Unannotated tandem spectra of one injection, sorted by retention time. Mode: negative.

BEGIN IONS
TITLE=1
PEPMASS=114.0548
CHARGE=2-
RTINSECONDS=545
114.055 100
90.511 3
88.566 3
84.948 3
70.222 3
66.034 4
63.313 3
52.661 3
END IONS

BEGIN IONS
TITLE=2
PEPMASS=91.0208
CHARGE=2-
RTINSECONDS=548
93.000 55
91.021 9
75.961 4
74.990 100
59.966 15
END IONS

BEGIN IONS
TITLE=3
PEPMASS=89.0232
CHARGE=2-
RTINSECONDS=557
89.023 100
66.665 16
61.974 13
END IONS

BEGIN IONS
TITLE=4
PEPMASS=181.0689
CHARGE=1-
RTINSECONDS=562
181.069 100
164.042 56
120.053 21
119.049 3
94.037 9
93.034 4
73.012 3
72.008 12
END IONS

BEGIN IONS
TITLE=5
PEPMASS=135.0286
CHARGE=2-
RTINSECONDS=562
135.029 35
120.368 6
117.019 10
89.023 6
78.664 5
75.008 100
72.992 9
59.013 10
58.559 6
53.078 6
END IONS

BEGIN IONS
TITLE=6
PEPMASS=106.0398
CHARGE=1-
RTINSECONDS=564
106.040 100
62.834 17
61.639 18
60.622 17
59.891 20
END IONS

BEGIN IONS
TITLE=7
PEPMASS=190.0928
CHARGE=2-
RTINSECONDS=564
190.093 100
173.495 2
172.069 56
144.093 2
127.076 23
115.444 3
99.054 14
75.012 15
END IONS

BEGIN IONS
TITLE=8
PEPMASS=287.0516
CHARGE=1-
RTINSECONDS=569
212.663 7
212.638 13
111.019 100
END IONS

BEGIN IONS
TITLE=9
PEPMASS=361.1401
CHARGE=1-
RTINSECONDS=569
344.732 4
333.871 5
330.724 4
279.340 5
180.066 100
163.040 5
134.881 5
133.883 5
119.049 6
111.941 4
END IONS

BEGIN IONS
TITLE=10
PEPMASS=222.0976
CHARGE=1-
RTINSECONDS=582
215.252 56
157.132 10
130.049 9
101.023 71
73.028 34
64.907 7
60.992 100
59.984 7
58.005 7
57.033 14
END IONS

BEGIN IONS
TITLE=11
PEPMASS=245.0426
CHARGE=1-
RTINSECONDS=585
245.043 100
171.005 19
152.995 55
96.968 4
78.958 78
END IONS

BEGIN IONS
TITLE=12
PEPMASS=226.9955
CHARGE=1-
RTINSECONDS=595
226.995 17
215.109 42
173.008 73
129.018 41
112.987 73
111.007 59
99.007 100
85.028 24
71.012 21
57.033 18
END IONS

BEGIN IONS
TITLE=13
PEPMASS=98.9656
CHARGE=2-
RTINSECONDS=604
94.616 47
72.434 42
71.013 100
60.992 76
END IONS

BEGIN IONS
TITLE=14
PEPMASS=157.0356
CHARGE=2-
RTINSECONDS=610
157.036 10
151.041 5
140.010 6
134.329 6
134.317 5
133.817 5
114.030 76
97.003 100
71.024 9
57.158 5
END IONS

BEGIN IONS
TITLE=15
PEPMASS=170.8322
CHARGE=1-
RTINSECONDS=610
170.832 100
167.078 2
93.131 2
57.057 2
END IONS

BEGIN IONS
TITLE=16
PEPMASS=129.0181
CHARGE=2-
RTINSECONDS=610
88.385 99
88.125 84
81.644 83
79.118 93
78.868 93
67.018 100
56.005 98
55.797 87
END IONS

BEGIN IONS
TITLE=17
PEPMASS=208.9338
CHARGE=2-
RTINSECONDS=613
215.688 8
215.662 26
173.008 40
142.998 100
112.987 12
107.703 5
99.008 8
87.007 10
72.992 12
55.916 5
END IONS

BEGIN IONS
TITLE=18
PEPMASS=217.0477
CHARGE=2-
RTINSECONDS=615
230.481 15
215.401 100
198.685 14
181.071 44
157.131 16
133.881 14
100.557 16
76.225 14
56.071 14
55.624 13
END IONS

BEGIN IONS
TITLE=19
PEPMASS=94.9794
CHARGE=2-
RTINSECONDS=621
94.979 27
76.969 100
END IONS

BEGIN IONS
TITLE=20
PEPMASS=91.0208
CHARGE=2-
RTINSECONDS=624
93.000 47
91.021 9
75.961 7
74.990 100
59.966 13
END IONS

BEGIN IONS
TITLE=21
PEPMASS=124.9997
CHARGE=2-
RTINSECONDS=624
78.958 100
END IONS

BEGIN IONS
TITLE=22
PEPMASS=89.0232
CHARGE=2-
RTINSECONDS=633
89.023 100
71.012 9
56.484 10
52.708 8
50.343 9
END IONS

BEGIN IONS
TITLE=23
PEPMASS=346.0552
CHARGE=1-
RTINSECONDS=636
346.056 78
134.046 10
96.968 19
78.958 100
END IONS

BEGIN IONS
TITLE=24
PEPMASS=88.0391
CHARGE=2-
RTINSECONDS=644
88.039 100
86.438 5
72.081 6
60.196 7
51.308 7
END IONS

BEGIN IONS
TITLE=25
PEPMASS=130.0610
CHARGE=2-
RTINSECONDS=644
136.002 6
128.034 11
121.715 6
88.039 100
80.505 6
74.063 5
66.071 5
57.504 5
END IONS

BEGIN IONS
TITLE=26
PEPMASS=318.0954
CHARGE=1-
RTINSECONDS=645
256.096 5
213.220 22
197.021 21
171.005 100
152.995 7
125.000 9
96.968 7
78.958 54
60.992 15
END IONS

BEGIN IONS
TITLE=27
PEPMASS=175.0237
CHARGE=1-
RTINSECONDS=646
175.024 39
115.002 100
87.008 54
71.013 27
59.013 21
END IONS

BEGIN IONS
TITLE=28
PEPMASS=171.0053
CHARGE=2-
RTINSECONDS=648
171.006 17
96.968 5
78.958 100
END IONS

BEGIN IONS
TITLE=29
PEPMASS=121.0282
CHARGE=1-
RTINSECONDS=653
121.029 100
54.453 26
END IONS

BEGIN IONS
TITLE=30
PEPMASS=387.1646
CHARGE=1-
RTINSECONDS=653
387.164 18
242.080 16
130.061 86
88.039 100
78.958 4
END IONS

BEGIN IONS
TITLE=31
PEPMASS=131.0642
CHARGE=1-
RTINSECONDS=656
89.042 100
88.039 70
84.900 19
66.989 17
END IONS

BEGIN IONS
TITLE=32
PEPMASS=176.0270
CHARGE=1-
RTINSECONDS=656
176.027 64
116.006 100
115.003 50
88.011 39
87.007 42
72.016 20
71.013 23
60.016 10
59.013 18
END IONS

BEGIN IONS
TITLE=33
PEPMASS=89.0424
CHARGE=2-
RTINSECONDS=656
89.042 100
78.631 10
71.409 10
END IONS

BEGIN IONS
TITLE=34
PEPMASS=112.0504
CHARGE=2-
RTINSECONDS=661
129.021 6
112.050 100
97.027 25
88.385 7
58.895 5
END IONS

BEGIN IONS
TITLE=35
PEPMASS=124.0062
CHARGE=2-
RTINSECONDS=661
124.006 89
79.956 100
END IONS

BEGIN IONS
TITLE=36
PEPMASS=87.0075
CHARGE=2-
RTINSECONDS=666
87.008 100
85.502 25
65.701 21
62.677 20
END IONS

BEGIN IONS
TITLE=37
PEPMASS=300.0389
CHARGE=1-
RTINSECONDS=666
212.762 25
175.024 45
124.006 100
115.003 5
87.008 6
79.956 31
END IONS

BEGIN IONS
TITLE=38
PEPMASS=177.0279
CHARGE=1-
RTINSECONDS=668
177.029 60
117.007 100
116.006 10
115.003 43
89.012 32
87.008 31
73.017 13
71.013 33
61.017 9
59.013 24
END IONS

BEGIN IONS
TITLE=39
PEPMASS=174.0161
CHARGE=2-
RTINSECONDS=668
187.999 44
174.015 100
148.604 53
133.884 55
85.962 47
63.699 48
62.066 43
56.569 49
53.584 50
52.848 43
END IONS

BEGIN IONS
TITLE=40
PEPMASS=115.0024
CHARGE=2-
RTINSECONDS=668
108.410 7
100.559 9
87.008 100
85.091 8
68.463 6
60.880 7
59.013 14
57.104 7
56.858 7
50.689 6
END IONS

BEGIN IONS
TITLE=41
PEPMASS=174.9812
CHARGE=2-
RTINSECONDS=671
115.002 100
87.008 48
71.013 30
59.013 21
END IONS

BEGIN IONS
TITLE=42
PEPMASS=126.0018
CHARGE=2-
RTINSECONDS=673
126.002 79
81.960 15
81.952 100
END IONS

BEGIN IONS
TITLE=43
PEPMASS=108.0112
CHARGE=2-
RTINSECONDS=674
64.969 9
63.961 100
END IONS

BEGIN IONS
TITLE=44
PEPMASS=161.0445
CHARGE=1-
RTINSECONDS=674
161.045 30
157.132 5
143.034 5
101.023 33
99.044 100
94.003 4
79.871 5
59.013 21
57.033 98
END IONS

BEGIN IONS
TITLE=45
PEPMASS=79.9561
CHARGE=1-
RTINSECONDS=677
79.956 100
57.119 1
53.209 1
50.127 1
END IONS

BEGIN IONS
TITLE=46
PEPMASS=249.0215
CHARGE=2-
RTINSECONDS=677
124.006 100
79.956 24
END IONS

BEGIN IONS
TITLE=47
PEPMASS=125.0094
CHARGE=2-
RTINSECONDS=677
125.010 74
80.956 30
79.956 100
END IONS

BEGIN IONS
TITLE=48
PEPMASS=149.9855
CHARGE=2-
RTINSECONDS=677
153.177 5
149.986 100
133.889 5
131.649 4
100.568 4
79.956 4
61.160 4
END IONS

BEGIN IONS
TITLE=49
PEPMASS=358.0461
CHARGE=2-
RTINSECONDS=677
358.046 100
218.034 4
212.695 7
212.669 14
200.024 58
175.023 5
157.013 3
139.003 8
95.013 5
83.012 3
END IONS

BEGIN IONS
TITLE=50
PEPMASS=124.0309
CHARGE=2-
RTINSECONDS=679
79.956 100
END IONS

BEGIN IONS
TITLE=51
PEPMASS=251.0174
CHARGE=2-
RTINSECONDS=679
217.415 7
126.002 86
124.006 100
81.960 5
81.952 26
79.956 31
END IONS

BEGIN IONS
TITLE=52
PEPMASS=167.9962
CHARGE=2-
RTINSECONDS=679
124.006 100
79.956 36
END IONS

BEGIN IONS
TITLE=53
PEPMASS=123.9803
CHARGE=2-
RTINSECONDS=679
79.956 100
END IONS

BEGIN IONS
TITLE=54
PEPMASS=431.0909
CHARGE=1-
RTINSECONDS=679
306.077 100
272.089 8
254.078 9
211.945 12
211.919 11
160.007 5
143.045 13
128.034 9
124.006 52
79.956 29
END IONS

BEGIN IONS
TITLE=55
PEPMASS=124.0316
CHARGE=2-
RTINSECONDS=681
79.956 100
END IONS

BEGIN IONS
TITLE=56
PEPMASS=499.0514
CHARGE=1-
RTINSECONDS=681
374.036 9
249.022 70
124.006 100
79.956 23
END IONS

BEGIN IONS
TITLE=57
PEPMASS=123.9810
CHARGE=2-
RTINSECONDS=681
79.956 100
END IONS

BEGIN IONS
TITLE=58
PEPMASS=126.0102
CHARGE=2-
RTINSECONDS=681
81.960 13
81.952 100
END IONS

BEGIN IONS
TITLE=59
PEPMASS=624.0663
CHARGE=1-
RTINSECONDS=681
499.052 38
374.037 28
249.022 46
124.006 100
79.956 23
END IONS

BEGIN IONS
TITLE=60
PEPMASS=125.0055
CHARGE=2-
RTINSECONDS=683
80.960 4
80.956 29
79.956 100
END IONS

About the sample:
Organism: Mus musculus
Instrument: Thermo Q Exactive HF hybrid Orbitrap
Time: postnatal day 10
Extract: 80% methanol
Treatment: streptozotocin 50 mg/kg/day i.p. P1-P9
Material: Retina
Method: HILIC; SeQuant ZIC-pHILIC (150 x 2.1mm, 5um)
Strain: C57BL/6J
Health: hyperglycemia-associated retinopathy (phase I ROP model)
Study: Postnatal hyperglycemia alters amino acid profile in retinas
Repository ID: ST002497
